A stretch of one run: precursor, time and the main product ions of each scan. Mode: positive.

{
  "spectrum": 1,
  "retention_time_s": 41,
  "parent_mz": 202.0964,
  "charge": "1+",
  "x": [60.0695, 84.0331, 120.0660, 136.0274, 136.0627, 142.0105, 145.0343, 145.0662, 146.0479, 160.0033, 160.0604, 174.0765, 175.0739, 176.9654, 177.0965, 177.9530, 183.0723, 186.0546],
  "int": [23, 87, 28, 100, 25, 23, 40, 23, 32, 27, 32, 80, 31, 21, 38, 46, 27, 21]
}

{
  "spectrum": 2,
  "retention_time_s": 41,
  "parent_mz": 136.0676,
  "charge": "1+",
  "x": [53.0287, 65.0010, 65.0282, 67.0373, 68.0358, 69.0234, 80.0392, 82.0551, 91.0426, 92.0142, 93.0440, 94.0541, 96.0331, 109.0388, 110.0504, 119.0218, 122.0485, 123.0565],
  "int": [18, 11, 18, 10, 11, 16, 12, 12, 31, 11, 15, 31, 40, 15, 24, 100, 13, 25]
}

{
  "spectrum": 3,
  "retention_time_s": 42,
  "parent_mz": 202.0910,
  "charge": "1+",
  "x": [84.0424, 91.0549, 105.0643, 108.0435, 120.0438, 131.0688, 134.0551, 136.0372, 146.0584, 146.0922, 147.0312, 148.0835, 158.0592, 159.0632, 174.0894, 175.0879, 188.0770, 202.0877],
  "int": [51, 33, 26, 28, 27, 62, 22, 42, 21, 23, 28, 22, 20, 26, 94, 27, 23, 100]
}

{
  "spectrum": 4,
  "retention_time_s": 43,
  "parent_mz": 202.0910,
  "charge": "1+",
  "x": [53.0374, 65.0357, 68.0533, 77.0357, 79.0528, 87.0028, 90.0317, 91.0508, 103.0524, 104.0471, 109.0518, 117.0531, 130.0622, 131.0493, 145.0804, 146.0824, 147.0639, 148.0714],
  "int": [72, 49, 32, 100, 38, 28, 39, 67, 56, 52, 33, 34, 53, 33, 25, 25, 57, 30]
}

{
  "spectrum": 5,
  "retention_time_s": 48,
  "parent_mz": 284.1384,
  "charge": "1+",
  "x": [55.0366, 69.0338, 95.0426, 109.0557, 110.0613, 120.0581, 122.0518, 123.0694, 133.0283, 145.0405, 146.0377, 151.0685, 153.0790, 176.0468, 204.0587, 235.0799, 254.1048, 255.1034],
  "int": [12, 21, 12, 63, 12, 16, 12, 20, 19, 12, 35, 14, 55, 100, 12, 12, 73, 12]
}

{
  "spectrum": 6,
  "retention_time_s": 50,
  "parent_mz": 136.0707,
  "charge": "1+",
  "x": [65.0182, 67.0346, 77.0188, 80.0288, 81.0506, 82.0522, 91.0361, 93.0328, 93.0520, 94.0426, 108.0225, 108.0344, 108.0583, 109.0423, 109.0535, 111.0604, 119.0129, 119.0237],
  "int": [46, 69, 58, 37, 63, 44, 51, 77, 41, 100, 79, 47, 52, 45, 38, 52, 63, 48]
}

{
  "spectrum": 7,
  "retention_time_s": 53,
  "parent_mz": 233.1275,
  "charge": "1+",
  "x": [60.0628, 70.0837, 81.0552, 100.0957, 110.0761, 132.1053, 136.0970, 136.9411, 151.1010, 159.0899, 178.0720, 200.0945, 204.1850, 207.0079, 207.1492, 217.0652, 218.1099, 219.0566],
  "int": [53, 60, 97, 60, 52, 90, 64, 53, 64, 82, 72, 57, 51, 49, 53, 45, 100, 80]
}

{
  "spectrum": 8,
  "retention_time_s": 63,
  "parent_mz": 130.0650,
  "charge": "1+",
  "x": [51.0146, 58.0570, 59.0657, 60.0742, 61.0774, 70.0588, 77.0305, 78.0246, 78.0369, 79.0461, 91.0451, 102.0239, 103.0451, 104.0433, 105.0618, 115.0499, 117.0479, 128.0392],
  "int": [8, 66, 41, 4, 6, 10, 100, 12, 9, 16, 17, 5, 42, 20, 11, 5, 26, 6]
}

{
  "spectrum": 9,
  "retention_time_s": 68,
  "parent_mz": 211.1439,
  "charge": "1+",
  "x": [70.0588, 72.0608, 86.0899, 91.0492, 114.0926, 125.0644, 138.1219, 154.0722, 166.1146, 171.0910, 182.0785, 183.1449, 184.0390, 184.1414, 194.0897, 194.1083, 195.0909, 196.0702],
  "int": [100, 6, 33, 32, 21, 22, 21, 8, 10, 6, 22, 41, 7, 16, 18, 10, 25, 11]
}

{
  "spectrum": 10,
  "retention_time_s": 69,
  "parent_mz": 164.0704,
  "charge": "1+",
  "x": [65.0319, 72.0720, 80.0426, 93.0661, 94.0213, 95.0772, 111.0236, 118.0572, 120.0314, 120.0756, 122.0563, 124.0335, 134.0518, 134.0743, 137.1003, 146.0514, 146.0877, 151.0875],
  "int": [56, 25, 76, 56, 49, 53, 29, 100, 39, 32, 21, 39, 30, 20, 43, 99, 24, 22]
}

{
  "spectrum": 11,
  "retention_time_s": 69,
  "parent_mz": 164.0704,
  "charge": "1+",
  "x": [67.0145, 80.0399, 81.0256, 93.0519, 108.0385, 108.0695, 109.0491, 118.0566, 119.0447, 120.0370, 121.0447, 122.0514, 124.0763, 136.0680, 136.0921, 140.0416, 146.0508, 150.0857],
  "int": [33, 38, 46, 73, 47, 32, 98, 47, 43, 37, 44, 100, 34, 70, 44, 73, 37, 39]
}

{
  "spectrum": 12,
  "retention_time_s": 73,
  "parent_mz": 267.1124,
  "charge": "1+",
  "x": [85.0173, 150.0774, 167.0484, 169.0639, 198.0756, 206.0712, 207.0794, 208.0871, 209.0928, 211.0746, 212.0783, 223.0755, 224.0840, 249.0912, 250.0940],
  "int": [5, 4, 30, 6, 5, 8, 7, 10, 8, 32, 8, 100, 16, 26, 11]
}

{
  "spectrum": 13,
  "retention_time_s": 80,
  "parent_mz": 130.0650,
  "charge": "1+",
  "x": [51.0202, 58.0598, 59.0658, 60.0717, 65.0342, 77.0318, 78.0328, 79.0496, 91.0443, 95.9620, 103.0476, 104.0515, 117.0517],
  "int": [6, 14, 9, 4, 6, 100, 10, 7, 9, 5, 67, 10, 10]
}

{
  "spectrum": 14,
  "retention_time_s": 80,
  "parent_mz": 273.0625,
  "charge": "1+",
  "x": [53.0329, 69.0612, 81.0469, 96.0371, 105.0359, 130.0142, 131.0604, 133.0541, 134.0715, 149.0987, 167.0557, 171.0857, 172.0556, 174.0819, 189.0912, 190.0248, 244.0873, 244.1089],
  "int": [45, 71, 89, 51, 50, 92, 51, 76, 45, 100, 64, 67, 53, 48, 56, 58, 63, 48]
}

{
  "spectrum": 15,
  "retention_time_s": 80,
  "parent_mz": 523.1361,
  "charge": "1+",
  "x": [273.0564, 274.0625, 508.2841],
  "int": [100, 13, 5]
}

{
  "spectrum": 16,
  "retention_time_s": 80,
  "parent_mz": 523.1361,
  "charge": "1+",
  "x": [105.0629, 136.0118, 137.0605, 140.0676, 160.0644, 167.0292, 167.0465, 205.0777, 239.0748, 247.0781, 256.1383, 261.1002, 269.1091, 273.0535, 317.0466, 331.1355, 413.1706, 421.2181],
  "int": [14, 7, 17, 12, 6, 10, 6, 6, 13, 8, 5, 9, 5, 100, 6, 8, 9, 7]
}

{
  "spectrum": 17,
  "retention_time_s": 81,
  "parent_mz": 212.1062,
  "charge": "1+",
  "x": [81.0198, 86.0831, 92.0443, 105.0552, 115.0374, 121.0343, 144.0619, 145.0647, 152.0871, 166.0342, 184.0997, 185.0861, 185.1046, 186.0710, 187.0925, 193.8380, 194.0558, 196.0592],
  "int": [78, 46, 74, 66, 59, 34, 59, 57, 58, 100, 47, 58, 45, 85, 63, 39, 80, 78]
}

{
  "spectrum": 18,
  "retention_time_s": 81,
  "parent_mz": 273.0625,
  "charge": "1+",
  "x": [70.0525, 87.0267, 109.0848, 145.0479, 161.1253, 174.9639, 188.0946, 202.9767, 204.0460, 210.9016, 228.0885, 228.1194, 235.0732, 244.9704, 245.1160, 246.0915, 255.1055, 256.0748],
  "int": [59, 49, 66, 34, 32, 33, 31, 61, 37, 38, 50, 73, 38, 40, 47, 42, 100, 35]
}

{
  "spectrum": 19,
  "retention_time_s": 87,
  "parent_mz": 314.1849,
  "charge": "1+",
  "x": [69.0385, 81.0346, 91.0482, 104.0399, 105.0628, 106.0669, 110.0534, 120.0734, 122.0561, 129.0623, 130.0624, 134.0897, 163.0301, 169.0701, 170.0512, 183.0876, 185.1032, 217.0926],
  "int": [37, 42, 73, 37, 73, 49, 37, 54, 55, 43, 47, 38, 42, 100, 38, 51, 38, 39]
}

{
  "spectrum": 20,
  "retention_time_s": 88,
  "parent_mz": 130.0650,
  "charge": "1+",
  "x": [59.0627, 60.0724, 73.0177, 77.0279, 86.0898, 87.0877, 90.0304, 93.0618, 103.0409, 104.0464, 105.0637, 106.0701, 118.0533, 119.1151],
  "int": [33, 74, 57, 28, 74, 71, 22, 25, 97, 38, 100, 40, 54, 7]
}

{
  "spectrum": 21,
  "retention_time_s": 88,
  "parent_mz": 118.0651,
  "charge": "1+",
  "x": [59.0642, 62.9217, 63.0153, 65.0311, 69.0230, 77.0310, 90.8932, 91.0443, 92.0411, 92.0508, 93.0597, 103.0444, 105.0429, 105.0576],
  "int": [45, 8, 22, 54, 7, 12, 8, 69, 7, 16, 56, 100, 5, 24]
}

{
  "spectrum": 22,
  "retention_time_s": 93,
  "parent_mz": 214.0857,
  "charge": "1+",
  "x": [70.0348, 107.0197, 108.0376, 109.0445, 112.0790, 116.0382, 122.0291, 137.0336, 144.0421, 147.0207, 149.0220, 169.0384, 170.0634, 171.0636, 186.0201, 186.0538, 188.0354, 197.0326],
  "int": [16, 16, 12, 29, 18, 13, 14, 13, 11, 16, 12, 17, 100, 24, 22, 12, 15, 29]
}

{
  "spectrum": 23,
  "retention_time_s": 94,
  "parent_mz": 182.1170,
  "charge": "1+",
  "x": [68.0469, 69.0655, 80.0464, 86.0929, 96.0793, 126.0511, 136.1079, 137.1148, 167.0731, 182.1133],
  "int": [9, 15, 27, 6, 4, 7, 94, 8, 7, 100]
}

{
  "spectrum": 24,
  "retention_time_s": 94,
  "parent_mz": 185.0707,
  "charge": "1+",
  "x": [72.0799, 84.0404, 86.0922, 87.0392, 91.0474, 115.0719, 129.0642, 130.0560, 131.0672, 140.0424, 142.0601, 143.0717, 146.0547, 167.0537, 168.0590, 170.0524, 172.0263, 174.0487],
  "int": [30, 16, 100, 16, 34, 20, 14, 21, 34, 29, 16, 16, 20, 85, 26, 21, 22, 40]
}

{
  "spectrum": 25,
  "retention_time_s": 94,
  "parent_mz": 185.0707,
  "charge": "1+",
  "x": [58.0594, 66.0328, 81.0412, 115.0492, 118.0624, 128.0569, 130.0593, 140.0479, 141.0638, 142.0691, 143.0686, 146.0535, 157.0722, 159.0482, 159.0808, 167.0563, 168.0620, 171.0834],
  "int": [10, 13, 7, 13, 16, 8, 11, 27, 12, 15, 13, 10, 14, 10, 11, 100, 38, 9]
}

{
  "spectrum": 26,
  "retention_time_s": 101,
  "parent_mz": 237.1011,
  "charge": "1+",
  "x": [85.0986, 140.0424, 153.9932, 167.0576, 168.0609, 195.0511, 196.0552, 222.0750, 237.0997],
  "int": [5, 5, 20, 100, 16, 10, 4, 7, 82]
}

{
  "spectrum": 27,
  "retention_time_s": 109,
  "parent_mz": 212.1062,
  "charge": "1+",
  "x": [94.0634, 103.0509, 105.0667, 108.0429, 131.0465, 132.0485, 133.0637, 134.0562, 143.0813, 154.0616, 155.9615, 166.1156, 168.0751, 182.0899, 184.1092, 185.1085, 194.0925, 212.1039],
  "int": [4, 2, 15, 2, 18, 4, 2, 6, 3, 2, 2, 6, 3, 3, 31, 5, 10, 100]
}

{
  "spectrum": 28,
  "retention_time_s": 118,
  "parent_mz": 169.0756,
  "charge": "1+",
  "x": [57.0649, 70.0624, 75.0210, 79.0448, 84.9510, 85.0955, 97.0941, 115.0535, 125.1087, 126.1195, 127.0290, 130.0657, 138.0460, 142.0556, 143.8875, 153.0626, 155.0805],
  "int": [50, 100, 59, 14, 33, 49, 98, 55, 24, 47, 10, 5, 29, 13, 37, 13, 10]
}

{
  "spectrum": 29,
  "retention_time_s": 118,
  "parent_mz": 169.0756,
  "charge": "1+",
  "x": [57.0484, 58.0619, 69.0275, 70.0614, 73.0253, 91.0496, 105.0672, 107.0419, 115.0532, 117.0621, 124.1156, 127.0451, 128.0586, 142.0586, 144.0787, 151.0508, 154.0235, 163.0782],
  "int": [38, 59, 74, 85, 32, 71, 29, 57, 100, 26, 43, 53, 62, 54, 46, 42, 39, 77]
}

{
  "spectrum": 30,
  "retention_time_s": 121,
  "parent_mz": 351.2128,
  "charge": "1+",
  "x": [138.0552, 148.0817, 149.0412, 160.1056, 165.0838, 166.0445, 174.1267, 190.0602, 191.0212, 192.0781, 201.1430, 206.0798, 237.0842, 249.1162, 250.9646, 255.1122, 293.1424, 324.1195],
  "int": [100, 72, 39, 43, 63, 26, 62, 60, 46, 47, 23, 25, 39, 39, 33, 50, 49, 61]
}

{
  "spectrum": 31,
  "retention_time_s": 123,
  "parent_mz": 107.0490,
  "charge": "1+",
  "x": [51.0183, 53.0322, 55.0114, 66.0275, 67.0349, 67.0464, 72.9344, 77.0328, 79.0479, 81.0281, 81.9339, 91.0467, 105.0499],
  "int": [36, 45, 11, 69, 14, 27, 11, 64, 100, 28, 18, 84, 30]
}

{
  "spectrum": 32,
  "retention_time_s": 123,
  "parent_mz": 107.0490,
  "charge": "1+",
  "x": [51.0172, 53.0326, 55.0129, 55.0489, 66.0369, 77.0334, 78.0362, 79.0474, 91.0475, 92.0530, 94.0628],
  "int": [20, 23, 38, 9, 18, 100, 7, 24, 22, 6, 9]
}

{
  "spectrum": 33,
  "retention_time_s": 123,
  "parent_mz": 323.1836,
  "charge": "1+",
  "x": [107.0477, 121.0918, 139.0126, 149.0531, 163.1067, 164.1109, 196.0530, 197.0490, 231.1267, 239.1014, 256.0738, 256.1085, 264.1618, 275.1317, 281.1594, 294.0954, 297.1465, 306.1641],
  "int": [48, 36, 100, 47, 39, 69, 34, 44, 39, 35, 61, 41, 74, 53, 44, 55, 42, 42]
}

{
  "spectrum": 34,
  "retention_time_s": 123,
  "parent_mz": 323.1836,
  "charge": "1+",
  "x": [57.0631, 58.0677, 71.0429, 91.0475, 107.0422, 108.0412, 145.0821, 147.0714, 149.0505, 161.0715, 163.1051, 164.1068, 239.1808, 252.1272, 261.1620, 267.1259, 277.1628, 306.1434],
  "int": [20, 13, 27, 7, 14, 8, 12, 6, 8, 10, 100, 23, 8, 9, 11, 8, 7, 7]
}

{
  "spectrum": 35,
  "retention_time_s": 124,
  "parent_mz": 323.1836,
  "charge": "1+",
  "x": [54.9820, 55.0516, 69.0631, 72.0758, 96.0365, 117.0670, 130.0541, 138.0437, 147.0747, 148.0798, 156.0737, 163.1032, 207.1795, 212.0618, 231.0892, 238.1248, 251.1104, 294.1209],
  "int": [29, 32, 55, 34, 37, 45, 31, 29, 95, 29, 51, 100, 30, 31, 31, 39, 33, 28]
}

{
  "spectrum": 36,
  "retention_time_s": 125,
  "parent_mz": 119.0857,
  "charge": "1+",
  "x": [64.9229, 74.0572, 91.0527, 92.0531, 94.0637, 96.0799, 103.0527, 104.0618, 115.0499, 117.0723, 119.0834],
  "int": [3, 31, 29, 12, 6, 8, 11, 9, 11, 10, 100]
}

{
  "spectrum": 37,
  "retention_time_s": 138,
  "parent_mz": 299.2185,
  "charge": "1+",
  "x": [60.0443, 90.0602, 99.0796, 150.0798, 153.1230, 164.8668, 201.1673, 202.1513, 247.1633, 255.1803, 257.1608, 283.0401, 283.2184],
  "int": [32, 69, 50, 67, 15, 26, 100, 75, 96, 44, 35, 21, 59]
}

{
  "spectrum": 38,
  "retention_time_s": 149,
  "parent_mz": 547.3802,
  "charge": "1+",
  "x": [547.3777],
  "int": [100]
}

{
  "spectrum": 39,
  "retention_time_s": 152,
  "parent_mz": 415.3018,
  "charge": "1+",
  "x": [119.0855, 251.0428],
  "int": [50, 100]
}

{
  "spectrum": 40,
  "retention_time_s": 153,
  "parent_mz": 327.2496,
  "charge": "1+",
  "x": [253.2339, 325.6827],
  "int": [100, 27]
}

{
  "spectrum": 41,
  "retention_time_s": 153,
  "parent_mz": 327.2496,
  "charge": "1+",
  "x": [287.0947],
  "int": [100]
}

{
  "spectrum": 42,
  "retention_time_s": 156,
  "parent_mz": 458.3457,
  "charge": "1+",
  "x": [71.0701, 85.0884, 133.0686, 134.0756, 165.0788, 209.1084, 291.2209, 315.1652, 316.1624, 335.2426, 441.3124, 442.3092, 443.3107],
  "int": [6, 4, 17, 8, 10, 5, 10, 56, 8, 5, 100, 35, 9]
}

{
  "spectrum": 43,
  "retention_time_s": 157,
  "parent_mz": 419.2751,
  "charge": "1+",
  "x": [57.0589, 71.0747, 85.0890, 98.0203, 110.0594, 123.1061, 136.0577, 142.0430, 171.0473, 196.1358, 200.0822, 205.1028, 209.1150, 245.1529, 288.1836, 293.0770, 293.1184, 333.1519],
  "int": [100, 82, 17, 9, 36, 40, 8, 6, 10, 19, 8, 29, 16, 11, 14, 13, 7, 21]
}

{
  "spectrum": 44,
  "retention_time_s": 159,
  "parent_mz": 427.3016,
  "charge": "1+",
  "x": [158.9501, 271.1484, 272.1633, 368.8004, 409.1286, 411.1659, 411.3071, 412.3034, 425.2419, 427.3013],
  "int": [1, 8, 1, 1, 1, 1, 8, 1, 1, 100]
}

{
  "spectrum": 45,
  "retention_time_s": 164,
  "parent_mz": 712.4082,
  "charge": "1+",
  "x": [99.0787, 133.0821, 343.1600, 391.2803, 399.3304, 451.2680, 647.9737, 661.4479, 674.3546, 677.4529, 679.3622, 679.4343, 684.3914, 696.4479, 697.2288, 709.1343, 710.9034, 712.4045],
  "int": [4, 4, 3, 7, 10, 3, 4, 3, 5, 2, 1, 5, 2, 1, 4, 2, 5, 100]
}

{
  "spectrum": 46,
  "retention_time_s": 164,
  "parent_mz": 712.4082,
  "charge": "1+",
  "x": [57.0339, 73.0260, 85.0966, 89.0577, 103.0694, 133.0816, 311.0961, 320.1669, 330.1608, 395.0990, 437.1974, 561.4685, 599.3264, 599.3492, 629.3265, 663.4277, 680.2888, 712.4045],
  "int": [6, 15, 23, 16, 9, 6, 14, 9, 8, 18, 7, 10, 9, 8, 10, 6, 8, 100]
}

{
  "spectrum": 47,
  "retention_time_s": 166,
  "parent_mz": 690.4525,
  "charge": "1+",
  "x": [192.1207, 221.1102, 323.1771, 367.1300, 479.3257, 515.2903, 561.3107, 562.3058, 600.3585, 601.3871, 617.3718, 620.3558, 649.4089, 672.4078, 673.4158, 674.4325, 675.4385, 676.4168],
  "int": [35, 29, 75, 45, 44, 33, 51, 35, 71, 22, 18, 49, 23, 40, 100, 19, 51, 45]
}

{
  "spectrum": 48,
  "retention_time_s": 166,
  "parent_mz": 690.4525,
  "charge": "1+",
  "x": [101.0608, 121.0988, 174.1246, 180.1039, 217.0717, 285.1248, 339.2060, 348.2468, 396.2471, 447.2449, 462.1935, 510.4381, 561.2915, 563.3267, 599.3563, 601.3563, 637.3317, 690.4609],
  "int": [100, 51, 43, 34, 42, 88, 40, 44, 32, 38, 42, 51, 73, 34, 93, 44, 47, 50]
}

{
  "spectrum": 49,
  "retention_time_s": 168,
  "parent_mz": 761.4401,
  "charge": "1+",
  "x": [133.0846, 408.3213, 433.2478, 511.6724, 679.4613, 707.4141, 719.2071, 731.4434, 743.1428, 743.4058, 743.4916, 744.4925, 745.4614, 747.3707, 755.9406, 761.4420],
  "int": [7, 1, 2, 1, 1, 2, 3, 2, 1, 2, 5, 2, 3, 3, 1, 100]
}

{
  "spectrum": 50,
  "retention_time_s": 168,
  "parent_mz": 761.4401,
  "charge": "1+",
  "x": [59.0596, 102.1255, 318.8933, 406.2912, 446.1779, 448.3748, 505.3391, 588.4374, 667.3223, 670.3174, 674.8649, 675.8795, 678.3915, 679.4205, 689.3978, 689.5397, 704.0793, 761.4427],
  "int": [14, 10, 3, 10, 4, 5, 3, 6, 3, 3, 5, 4, 3, 12, 3, 3, 3, 100]
}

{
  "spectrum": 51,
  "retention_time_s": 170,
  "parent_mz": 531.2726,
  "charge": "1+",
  "x": [119.0852, 120.0885, 133.0632],
  "int": [100, 14, 19]
}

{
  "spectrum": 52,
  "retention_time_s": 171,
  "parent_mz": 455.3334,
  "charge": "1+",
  "x": [441.3142, 455.3369],
  "int": [1, 100]
}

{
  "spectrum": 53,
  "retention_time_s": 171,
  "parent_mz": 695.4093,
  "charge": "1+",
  "x": [89.0556, 111.0618, 123.1123, 203.1057, 286.1414, 304.7919, 326.1966, 395.2737, 419.1741, 420.2933, 541.3666, 550.3896, 558.3538, 579.3166, 594.3320, 659.4274, 680.4005, 695.4169],
  "int": [10, 11, 1, 2, 3, 4, 3, 4, 2, 5, 4, 2, 3, 5, 2, 4, 4, 100]
}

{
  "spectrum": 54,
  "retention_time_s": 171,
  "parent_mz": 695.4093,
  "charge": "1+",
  "x": [57.0367, 60.0530, 101.0569, 108.0861, 133.0858, 150.1042, 199.1746, 243.1075, 268.1207, 371.1994, 387.2143, 419.1829, 429.3152, 527.4417, 639.3554, 651.3941, 662.4539, 695.4153],
  "int": [8, 9, 7, 7, 4, 8, 6, 20, 6, 9, 5, 6, 10, 11, 9, 5, 13, 100]
}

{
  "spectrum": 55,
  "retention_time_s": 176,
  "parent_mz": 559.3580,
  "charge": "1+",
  "x": [86.0939, 174.0721, 218.0313, 233.0962, 243.1285, 255.2874, 279.2348, 297.6961, 301.0939, 307.1116, 341.2607, 356.1036, 403.2376, 439.3458, 457.2630, 485.3591, 556.0331, 559.3611],
  "int": [3, 2, 1, 2, 1, 1, 1, 1, 1, 2, 2, 2, 1, 1, 1, 2, 1, 100]
}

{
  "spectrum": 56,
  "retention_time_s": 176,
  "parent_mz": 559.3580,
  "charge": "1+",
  "x": [86.0939, 114.0865, 129.0524, 147.0819, 149.0651, 158.9589, 252.1107, 273.1201, 275.1581, 299.1985, 303.1139, 322.1308, 403.2157, 517.3644, 533.4294, 536.3907, 542.3264, 559.3592],
  "int": [4, 1, 2, 1, 3, 3, 2, 1, 1, 4, 1, 1, 1, 1, 1, 3, 2, 100]
}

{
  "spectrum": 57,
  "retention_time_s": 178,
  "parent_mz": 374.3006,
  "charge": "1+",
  "x": [318.3875, 374.3011],
  "int": [1, 100]
}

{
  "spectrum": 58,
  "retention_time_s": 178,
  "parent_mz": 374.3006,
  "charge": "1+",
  "x": [148.0903, 219.1594, 332.0904, 335.1996, 348.3272, 374.3005],
  "int": [12, 3, 15, 12, 6, 100]
}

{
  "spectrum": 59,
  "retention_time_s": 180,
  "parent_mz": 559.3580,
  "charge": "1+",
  "x": [101.0752, 101.0941, 109.0198, 115.0736, 134.0978, 173.1007, 175.1084, 187.1140, 230.1143, 254.2906, 279.1718, 355.1912, 362.2181, 383.2314, 409.3065, 503.0876, 516.3272, 517.3248],
  "int": [30, 39, 100, 31, 30, 35, 44, 56, 17, 18, 49, 27, 31, 22, 28, 18, 18, 26]
}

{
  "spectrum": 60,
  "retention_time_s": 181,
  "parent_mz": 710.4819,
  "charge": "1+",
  "x": [251.1685, 335.2152, 341.2082, 398.8331, 447.3040, 448.3126, 581.4215, 643.4336, 644.4394, 645.4680, 646.4348, 661.4163, 661.4428, 662.4188, 677.4486, 695.4359, 707.3133, 710.4876],
  "int": [6, 4, 2, 1, 9, 2, 2, 7, 4, 1, 2, 8, 5, 3, 3, 2, 4, 100]
}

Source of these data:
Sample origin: Antarctic bacteria
Acquired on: Agilent QTOF
Data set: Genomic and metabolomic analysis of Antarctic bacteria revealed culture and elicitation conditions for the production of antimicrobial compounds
